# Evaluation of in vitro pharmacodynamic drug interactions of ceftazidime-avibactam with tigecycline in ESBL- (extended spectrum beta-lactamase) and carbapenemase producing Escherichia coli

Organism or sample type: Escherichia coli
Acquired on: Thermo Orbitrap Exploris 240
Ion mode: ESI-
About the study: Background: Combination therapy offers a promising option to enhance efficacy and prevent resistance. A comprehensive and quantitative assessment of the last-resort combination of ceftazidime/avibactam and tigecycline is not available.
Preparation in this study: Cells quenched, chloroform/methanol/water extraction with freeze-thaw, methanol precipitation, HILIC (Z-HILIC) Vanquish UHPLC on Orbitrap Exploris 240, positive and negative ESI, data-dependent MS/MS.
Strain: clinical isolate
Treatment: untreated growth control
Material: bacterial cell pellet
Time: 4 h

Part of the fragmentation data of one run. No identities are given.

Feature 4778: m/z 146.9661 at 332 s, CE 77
61.9885  10000

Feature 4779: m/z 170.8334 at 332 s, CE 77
170.8337  10000
67.7997  989
68.0119  923
89.3773  891

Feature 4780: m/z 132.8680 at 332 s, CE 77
132.8681  10000
47.9149  86

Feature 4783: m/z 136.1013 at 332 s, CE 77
136.1008  10000
56.9249  635
56.9208  590
45.9653  580

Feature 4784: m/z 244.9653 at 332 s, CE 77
59.0139  10000
61.9884  1250
111.1961  1002
50.9992  887
109.2781  847
95.3605  830
166.4518  807

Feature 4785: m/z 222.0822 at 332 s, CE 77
123.9024  10000
61.9885  7056
95.0338  527

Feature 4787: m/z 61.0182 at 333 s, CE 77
61.0182  10000

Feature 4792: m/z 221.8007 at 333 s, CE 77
123.9021  10000
61.9884  6001
221.8018  764
65.8997  500
191.7980  438

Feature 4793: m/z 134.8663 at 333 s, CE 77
134.8656  10000
68.9938  84

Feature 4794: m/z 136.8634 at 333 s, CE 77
136.8631  10000
46.0017  797
90.0960  703
88.0801  655

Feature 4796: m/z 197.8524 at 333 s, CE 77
61.9885  10000
197.8522  421

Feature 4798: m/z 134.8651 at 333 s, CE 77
134.8654  10000
95.0851  101

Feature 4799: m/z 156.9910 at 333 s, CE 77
59.0139  10000
112.9228  1819
62.7683  659
92.1807  633

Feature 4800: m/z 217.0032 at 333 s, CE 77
59.0139  10000
174.9925  2668
217.0043  800
213.8989  676

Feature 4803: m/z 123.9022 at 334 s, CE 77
123.9022  10000
82.0416  471

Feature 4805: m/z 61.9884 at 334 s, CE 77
61.9884  10000
45.9935  645

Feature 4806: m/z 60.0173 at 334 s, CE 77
60.0173  10000
59.0141  56

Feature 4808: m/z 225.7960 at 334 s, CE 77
125.8999  10000
127.8979  3057
123.9026  2888
225.7965  2046
61.9884  2013
75.9208  1168
106.0146  806

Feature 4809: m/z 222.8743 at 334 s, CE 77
61.9885  10000
211.3978  972
65.4007  909
80.9951  758
98.6041  753

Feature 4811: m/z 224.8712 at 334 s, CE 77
61.9885  10000
83.7304  814
106.9852  780
55.4742  761
129.2477  756
53.4210  749
115.2761  746
73.2941  721
54.7041  679

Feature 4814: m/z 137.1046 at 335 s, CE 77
137.1047  10000
136.8631  544
137.0826  87
137.0782  69
137.1326  61
137.1490  60
137.0686  57

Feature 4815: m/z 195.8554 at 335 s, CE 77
61.9884  10000

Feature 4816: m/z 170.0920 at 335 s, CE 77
153.0655  10000
170.0920  7417
72.0091  3821
109.0759  1647
97.0760  646

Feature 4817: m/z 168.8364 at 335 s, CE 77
168.8364  10000
42.3944  861
48.3648  814
48.8030  814
58.6472  789
61.1827  785
94.8409  760

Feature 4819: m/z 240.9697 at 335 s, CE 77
59.0139  10000

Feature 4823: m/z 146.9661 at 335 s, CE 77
61.9885  10000

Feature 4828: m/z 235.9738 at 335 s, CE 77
59.0139  10000
212.8737  905
61.0825  873
114.3345  867
102.3992  846
114.4104  760
148.5273  752

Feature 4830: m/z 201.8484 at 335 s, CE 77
61.9885  10000
59.0138  4307
60.0174  635
45.9937  572
112.9399  512

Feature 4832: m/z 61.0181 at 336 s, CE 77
61.0182  10000

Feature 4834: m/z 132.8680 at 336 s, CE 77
132.8681  10000
50.9265  109
44.9010  98

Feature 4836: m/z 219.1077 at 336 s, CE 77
137.1048  10000
59.0142  744

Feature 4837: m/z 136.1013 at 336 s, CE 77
136.1007  10000
83.1431  359
40.4426  331
76.8225  321
49.2164  315
42.3159  307
42.4267  296

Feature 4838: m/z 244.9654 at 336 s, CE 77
59.0139  10000
201.4222  984
150.3549  856
212.6192  855
61.9884  835
151.4136  814
173.3281  773
51.4577  768
136.3571  760
60.3478  747

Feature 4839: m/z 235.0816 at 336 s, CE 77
137.1045  10000
59.0139  9995
134.8655  1101
118.1858  906
84.6530  820
86.3451  810
81.6442  715

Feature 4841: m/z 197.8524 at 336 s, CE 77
61.9885  10000

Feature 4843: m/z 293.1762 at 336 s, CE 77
221.1551  10000
236.1054  7827
220.1473  5942
192.1162  903
71.0139  613
127.8312  415

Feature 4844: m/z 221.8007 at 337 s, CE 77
123.9024  10000
61.9884  7002
221.8001  1158
62.9990  454

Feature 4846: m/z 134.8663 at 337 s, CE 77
134.8656  10000
122.1491  106

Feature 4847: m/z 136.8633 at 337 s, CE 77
136.8631  10000
46.0016  1125

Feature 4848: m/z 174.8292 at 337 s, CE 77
174.8288  10000
148.2616  2061
61.5280  1720

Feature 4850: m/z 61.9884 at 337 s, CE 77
61.9885  10000
45.9935  597

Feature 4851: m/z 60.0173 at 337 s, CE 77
60.0173  10000

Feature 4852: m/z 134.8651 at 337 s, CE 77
134.8656  10000
77.1295  116
54.6981  112
74.2455  102
53.3544  101

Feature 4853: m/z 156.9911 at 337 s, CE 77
59.0140  10000
112.9232  1375

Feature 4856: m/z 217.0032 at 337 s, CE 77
59.0139  10000
174.9930  2185
217.0035  1047
168.8129  651

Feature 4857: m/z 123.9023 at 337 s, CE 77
123.9023  10000
94.0297  522
71.1950  488
70.3812  443
40.6217  396
43.4293  396
48.3700  374
97.8700  366

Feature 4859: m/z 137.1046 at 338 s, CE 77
137.1047  10000
46.0016  59

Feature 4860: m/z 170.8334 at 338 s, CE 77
170.8335  10000
133.5858  806
113.6285  698
133.1970  696
48.3792  614
49.6672  613
82.8655  609

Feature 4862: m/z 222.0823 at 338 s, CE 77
123.9022  10000
61.9885  8354
123.8799  409

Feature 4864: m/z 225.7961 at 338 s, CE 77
125.9000  10000
127.8976  2739
123.9024  2642
61.9885  1205
225.7950  1061
166.1211  703
64.0486  662
73.9493  632

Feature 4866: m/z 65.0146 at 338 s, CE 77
65.0146  10000

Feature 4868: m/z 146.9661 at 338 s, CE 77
61.9885  10000

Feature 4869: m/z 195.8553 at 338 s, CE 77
61.9885  10000

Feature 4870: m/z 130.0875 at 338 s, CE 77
130.0875  10000
74.9058  83

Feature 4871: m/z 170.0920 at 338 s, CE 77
153.0655  10000
170.0926  6802
72.0092  5576
109.0753  1129

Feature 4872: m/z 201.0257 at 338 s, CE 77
59.0139  10000
61.9886  892
157.0355  501
201.0269  424

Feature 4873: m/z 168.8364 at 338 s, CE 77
168.8365  10000
142.7265  738
108.1212  681
58.3602  637

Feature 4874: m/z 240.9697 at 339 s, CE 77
59.0139  10000

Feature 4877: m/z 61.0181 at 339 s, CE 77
61.0181  10000

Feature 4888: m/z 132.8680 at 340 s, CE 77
132.8681  10000
56.0616  94
43.9535  81

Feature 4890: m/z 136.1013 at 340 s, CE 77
136.1007  10000
59.0957  246
99.3509  221

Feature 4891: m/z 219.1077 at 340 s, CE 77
137.1048  10000
59.0141  415

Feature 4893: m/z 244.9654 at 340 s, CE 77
59.0139  10000
141.6957  980

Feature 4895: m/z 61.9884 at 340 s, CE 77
61.9885  10000
45.9935  724

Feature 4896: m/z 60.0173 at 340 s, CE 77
60.0173  10000

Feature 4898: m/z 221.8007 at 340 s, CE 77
123.9023  10000
61.9885  7856
221.8005  871

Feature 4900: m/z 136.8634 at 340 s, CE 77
137.1048  10000
136.8631  320
137.0827  93
137.0785  58
137.1328  56
137.0687  55

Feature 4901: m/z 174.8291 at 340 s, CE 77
174.8290  10000
63.0660  1636
45.0236  1599
161.0819  1381

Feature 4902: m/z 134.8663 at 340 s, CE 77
134.8656  10000
134.8936  212

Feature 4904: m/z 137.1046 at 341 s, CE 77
137.1048  10000
136.8631  229
137.0830  112
137.1328  100
137.0687  60

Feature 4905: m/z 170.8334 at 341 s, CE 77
170.8334  10000
73.1839  643
51.9140  591
78.2497  589
44.7381  562

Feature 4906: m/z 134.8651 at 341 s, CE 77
134.8656  10000
42.3313  118
41.4606  104

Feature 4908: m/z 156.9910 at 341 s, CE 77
59.0139  10000
112.9228  1140
55.0054  784
44.9161  777

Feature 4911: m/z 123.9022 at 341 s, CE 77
123.9022  10000
53.5041  545
42.1117  499
77.8999  485
47.0309  434
